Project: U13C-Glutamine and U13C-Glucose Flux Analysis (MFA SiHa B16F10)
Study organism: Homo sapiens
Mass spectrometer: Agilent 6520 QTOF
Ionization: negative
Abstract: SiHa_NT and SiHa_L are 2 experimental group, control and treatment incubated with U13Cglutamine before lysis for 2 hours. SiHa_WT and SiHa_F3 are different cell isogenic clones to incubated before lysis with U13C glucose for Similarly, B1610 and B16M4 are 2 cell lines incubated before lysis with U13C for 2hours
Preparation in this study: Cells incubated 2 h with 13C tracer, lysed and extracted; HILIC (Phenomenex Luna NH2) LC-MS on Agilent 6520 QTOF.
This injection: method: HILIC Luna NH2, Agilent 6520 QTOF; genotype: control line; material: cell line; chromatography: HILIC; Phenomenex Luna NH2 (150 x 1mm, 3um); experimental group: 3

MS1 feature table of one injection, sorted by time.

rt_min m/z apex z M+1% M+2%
22.80 595.781 1.3e3 - - -
22.80 272.087 1.2e3 - - -
22.82 233.040 1.4e3 - - -
22.82 216.917 1.1e3 - - -
22.83 332.870 1.2e3 - - -
22.83 356.848 1.2e3 - - -
22.85 491.797 1.3e3 - - -
22.87 374.853 2.0e3 - - -
22.87 317.891 1.3e3 - - -
22.88 174.059 1.8e3 - - -
22.88 433.293 1.3e3 - - -
22.92 195.032 1.7e3 - - -
22.92 348.856 1.6e3 - - -
22.92 273.885 1.5e3 - - -
22.92 478.833 1.4e3 - - -
22.92 408.822 1.1e3 - - -
22.92 397.043 1.1e3 - - -
22.93 208.070 1.1e3 - - -
22.95 196.906 3.5e3 - - -
22.97 138.937 2.8e3 - - -
22.97 272.090 1.3e3 - - -
22.98 330.898 2.3e3 - - -
22.98 330.848 2.0e3 - - -
22.98 613.784 1.0e3 - - -
23.00 312.985 1.2e3 - - -
23.02 434.970 1.2e3 - - -
23.02 492.803 1.1e3 - - -
23.03 314.878 1.7e3 - - -
23.05 177.034 1.3e3 - - -
23.05 373.863 1.1e3 - - -
23.07 134.972 1.7e3 - - -
23.07 264.009 1.2e3 - - -
23.08 595.791 1.5e3 - - -
23.08 285.047 1.5e3 - - -
23.10 271.882 1.7e3 - - -
23.10 198.954 1.3e3 - - -
23.10 551.816 1.3e3 - - -
23.10 134.934 1.1e3 - - -
23.12 332.875 1.2e3 - - -
23.13 390.813 1.1e3 - - -
23.15 312.897 3.3e3 - - -
23.15 658.790 1.3e3 1 44 -
23.17 195.029 1.8e3 - - -
23.17 176.978 1.8e3 - - -
23.17 537.803 1.4e3 - - -
23.17 255.233 1.1e3 - - -
23.17 193.055 1.1e3 - - -
23.18 700.797 1.0e3 - - -
23.20 264.006 1.4e3 - - -
23.20 516.803 1.2e3 - - -
23.22 553.817 2.0e3 - - -
23.23 716.758 1.2e3 - - -
23.23 551.809 1.1e3 - - -
23.27 340.898 1.3e3 - - -
23.27 332.878 1.2e3 - - -
23.30 276.879 1.7e3 - - -
23.32 350.906 1.2e3 - - -
23.33 196.992 1.2e3 - - -
23.33 177.033 1.2e3 - - -
23.35 330.846 1.9e3 - - -
23.35 595.784 1.6e3 - - -
23.35 271.881 1.5e3 - - -
23.38 312.836 1.3e3 - - -
23.40 317.890 1.2e3 - - -
23.42 195.033 1.5e3 - - -
23.42 332.877 1.4e3 - - -
23.42 492.796 1.2e3 - - -
23.43 705.989 3.6e3 - - -
23.43 176.926 3.2e3 - - -
23.43 691.972 1.5e3 - - -
23.43 1030.012 1.3e3 - - -
23.43 141.017 1.1e3 - - -
23.45 345.012 1.1e3 - - -
23.45 597.817 1.0e3 - - -
23.47 581.812 1.2e3 - - -
23.50 521.846 1.1e3 - - -
23.52 380.905 3.4e3 - - -
23.52 492.799 1.3e3 - - -
23.52 544.847 1.3e3 - - -
23.53 134.970 1.4e3 - - -
23.53 177.038 1.3e3 - - -
23.53 276.927 1.2e3 - - -
23.55 196.906 3.8e3 - - -
23.57 295.891 1.4e3 - - -
23.57 376.853 1.2e3 - - -
23.58 595.796 1.5e3 - - -
23.58 276.883 1.4e3 - - -
23.58 264.009 1.2e3 - - -
23.60 348.858 1.8e3 - - -
23.62 208.070 1.4e3 - - -
23.62 434.967 1.1e3 - - -
23.65 621.821 1.1e3 - - -
23.67 208.935 1.7e3 - - -
23.67 340.894 1.2e3 - - -
23.67 285.096 1.1e3 - - -
23.67 672.751 1.0e3 - - -
23.68 374.855 2.3e3 - - -
23.70 314.878 1.8e3 - - -
23.70 735.770 1.2e3 - - -
23.72 516.821 1.3e3 - - -
